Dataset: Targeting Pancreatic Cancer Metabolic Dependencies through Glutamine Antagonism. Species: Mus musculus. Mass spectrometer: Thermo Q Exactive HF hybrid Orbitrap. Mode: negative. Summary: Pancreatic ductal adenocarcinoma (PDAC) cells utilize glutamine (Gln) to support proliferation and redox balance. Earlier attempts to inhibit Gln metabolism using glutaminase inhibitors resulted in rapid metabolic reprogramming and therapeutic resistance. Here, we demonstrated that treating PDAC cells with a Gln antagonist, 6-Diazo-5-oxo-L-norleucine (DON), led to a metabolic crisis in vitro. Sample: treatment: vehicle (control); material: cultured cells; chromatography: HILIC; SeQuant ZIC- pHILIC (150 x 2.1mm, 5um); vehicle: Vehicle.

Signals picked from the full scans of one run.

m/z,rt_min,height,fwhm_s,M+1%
134.865,13.11,5.3e4,6,-
585.058,13.11,4.7e4,12,-
105.036,13.11,4.6e4,12,-
78.043,13.11,4.4e4,7,-
157.122,13.11,4.1e4,43,-
82.953,13.11,3.9e4,36,-
168.049,13.11,3.3e4,26,-
334.500,13.11,2.8e4,18,-
177.039,13.11,2.8e4,32,-
166.015,13.11,2.8e4,31,-
530.171,13.11,2.6e4,16,-
205.832,13.13,1.2e5,59,-
191.019,13.13,1.0e5,42,-
377.022,13.13,1.0e5,9,-
229.076,13.13,3.6e4,12,-
114.901,13.13,3.5e4,31,-
515.009,13.13,3.1e4,12,-
194.905,13.13,3.1e4,31,-
106.040,13.15,1.3e5,6,-
322.044,13.15,9.8e4,12,-
241.011,13.15,8.1e4,17,-
89.041,13.15,7.5e4,48,-
121.940,13.15,7.0e4,7,-
121.941,13.15,6.7e4,17,-
78.030,13.15,6.0e4,7,-
331.626,13.15,5.6e4,12,-
78.053,13.15,5.5e4,6,-
121.962,13.15,4.4e4,11,-
138.979,13.15,3.9e4,10,-
78.042,13.15,3.7e4,14,-
112.984,13.15,3.2e4,40,-
371.015,13.15,3.1e4,8,-
689.106,13.18,6.5e4,8,-
78.031,13.18,6.4e4,10,-
78.043,13.18,6.2e4,6,-
437.032,13.18,5.0e4,8,-
171.005,13.18,4.6e4,14,-
587.022,13.18,4.0e4,10,-
615.068,13.18,3.6e4,11,-
152.995,13.18,2.8e4,15,-
503.055,13.20,1.0e5,10,14
94.962,13.20,9.3e4,12,-
78.054,13.20,6.1e4,13,-
121.965,13.20,6.1e4,7,-
78.042,13.20,6.0e4,10,-
207.829,13.20,4.2e4,19,-
411.035,13.20,4.0e4,11,-
78.966,13.20,2.7e4,37,-
96.951,13.23,1.4e5,5,-
126.904,13.23,9.0e4,21,-
334.171,13.23,7.1e4,11,76
96.959,13.23,6.6e4,7,-
78.031,13.23,6.3e4,8,-
336.999,13.23,6.3e4,10,-
103.002,13.23,5.9e4,13,-
152.994,13.23,3.5e4,14,-
78.020,13.23,3.2e4,17,-
111.019,13.23,2.9e4,42,-
489.040,13.25,1.7e5,11,11
453.017,13.25,1.4e5,8,-
454.981,13.25,1.4e5,8,16
203.834,13.25,1.1e5,296,-
416.965,13.25,1.1e5,7,-
259.096,13.25,8.3e4,7,-
121.942,13.25,8.0e4,5,-
234.913,13.25,7.6e4,8,-
509.011,13.25,7.4e4,7,-
121.964,13.25,7.3e4,15,-
386.955,13.25,7.0e4,5,-
472.991,13.25,6.9e4,5,-
78.054,13.25,6.2e4,5,-
550.993,13.25,5.2e4,10,-
378.980,13.25,5.2e4,27,-
78.043,13.25,5.0e4,5,-
431.025,13.25,3.4e4,7,-
519.050,13.27,1.5e5,7,13
552.957,13.27,1.4e5,8,17
80.964,13.27,1.3e5,18,-
116.933,13.27,5.8e4,61,-
398.955,13.27,3.8e4,8,-
91.005,13.27,3.7e4,14,-
529.012,13.27,3.3e4,7,-
374.846,13.27,3.0e4,7,-
431.035,13.29,1.1e5,8,-
121.921,13.29,7.7e4,7,-
78.067,13.29,3.2e4,8,-
448.910,13.29,3.1e4,12,-
94.996,13.31,7.5e4,21,-
121.966,13.31,6.7e4,11,-
106.040,13.31,5.9e4,8,-
78.044,13.31,5.9e4,8,-
487.770,13.31,5.3e4,8,-
423.160,13.31,3.5e4,56,-
437.175,13.31,3.1e4,15,-
121.897,13.31,2.8e4,19,-
78.032,13.34,8.4e4,7,-
380.944,13.34,8.2e4,20,-
265.147,13.34,7.1e4,106,-
409.144,13.34,3.5e4,19,-
121.952,13.34,3.1e4,34,-
121.942,13.36,1.0e5,10,-
474.811,13.36,8.7e4,46,-
78.054,13.36,6.3e4,14,-
336.875,13.36,4.1e4,16,-
298.857,13.36,3.4e4,17,-
78.020,13.36,3.3e4,16,-
71.013,13.36,3.2e4,4,-
390.899,13.38,1.3e5,15,-
308.057,13.38,1.2e5,53,-
121.919,13.38,8.2e4,7,-
121.963,13.38,8.1e4,6,-
78.054,13.38,7.9e4,6,-
316.868,13.38,7.8e4,19,-
78.031,13.38,7.3e4,6,-
80.962,13.38,6.8e4,27,-
118.950,13.38,5.5e4,25,-
196.894,13.38,5.4e4,38,-
78.042,13.38,4.0e4,7,-
78.065,13.38,3.8e4,10,-
135.944,13.38,3.5e4,11,-
488.875,13.38,3.1e4,15,-
121.987,13.38,2.9e4,25,-
412.881,13.41,1.5e5,36,-
554.777,13.41,4.1e4,15,-
652.753,13.41,4.0e4,11,-
121.917,13.41,2.9e4,32,-
121.943,13.43,9.0e4,7,-
121.964,13.43,8.6e4,8,-
487.762,13.43,5.8e4,12,-
161.044,13.43,5.4e4,7,-
135.944,13.43,4.6e4,38,-
78.065,13.43,4.1e4,7,-
121.943,13.45,1.2e5,8,-
478.920,13.45,1.0e5,21,-
178.939,13.45,9.1e4,24,-
610.797,13.45,9.0e4,16,-
78.032,13.45,8.8e4,7,-
78.043,13.45,8.3e4,11,-
534.803,13.45,6.8e4,28,-
335.878,13.45,5.0e4,45,-
91.005,13.45,4.4e4,68,-
157.123,13.45,3.3e4,22,-
510.857,13.45,3.1e4,23,-
336.884,13.45,2.8e4,8,-
96.987,13.45,2.6e4,10,-
121.921,13.47,8.9e4,12,-
121.965,13.47,8.3e4,8,-
258.946,13.47,8.2e4,23,-
238.976,13.47,7.4e4,14,-
78.055,13.47,5.1e4,14,-
126.904,13.47,4.2e4,9,-
364.984,13.47,4.1e4,20,-
330.878,13.47,3.2e4,17,-
632.779,13.47,2.6e4,19,-
78.054,13.49,9.1e4,9,-
179.012,13.49,7.5e4,12,-
78.033,13.49,6.3e4,8,-
114.980,13.49,6.3e4,12,-
78.044,13.49,5.8e4,7,-
476.956,13.49,4.0e4,26,-
78.066,13.49,3.6e4,7,-
121.898,13.49,3.0e4,9,-
136.990,13.49,2.6e4,73,-
78.032,13.52,8.4e4,7,-
78.044,13.52,8.0e4,8,-
121.967,13.52,6.1e4,8,-
72.992,13.52,3.9e4,13,-
454.974,13.52,3.6e4,17,-
398.885,13.52,3.5e4,16,-
272.946,13.52,3.3e4,23,-
133.377,13.52,3.2e4,10,-
96.743,13.52,3.0e4,28,-
416.850,13.52,2.8e4,20,-
97.195,13.52,2.7e4,26,-
78.049,13.52,2.7e4,34,-
176.979,13.54,1.8e5,15,-
194.996,13.54,1.7e5,15,-
169.030,13.54,1.4e5,5,-
161.044,13.54,1.3e5,13,-
121.913,13.54,8.5e4,8,-
121.957,13.54,8.3e4,8,-
78.061,13.54,6.4e4,12,-
78.048,13.54,5.1e4,13,-
199.000,13.54,4.8e4,14,-
321.063,13.54,4.5e4,9,-
116.005,13.54,3.9e4,8,-
254.936,13.54,3.8e4,21,-
91.037,13.54,3.7e4,10,-
78.050,13.54,3.6e4,10,-
399.009,13.54,3.1e4,14,-
388.889,13.54,3.1e4,25,-
316.953,13.54,2.6e4,16,-
429.019,13.56,1.5e5,14,10
194.897,13.56,1.3e5,9,-
277.032,13.56,4.7e4,12,-
78.039,13.56,4.0e4,5,-
299.014,13.56,4.0e4,12,-
121.931,13.56,3.4e4,10,-
121.935,13.56,3.3e4,21,-
132.651,13.56,3.3e4,10,-
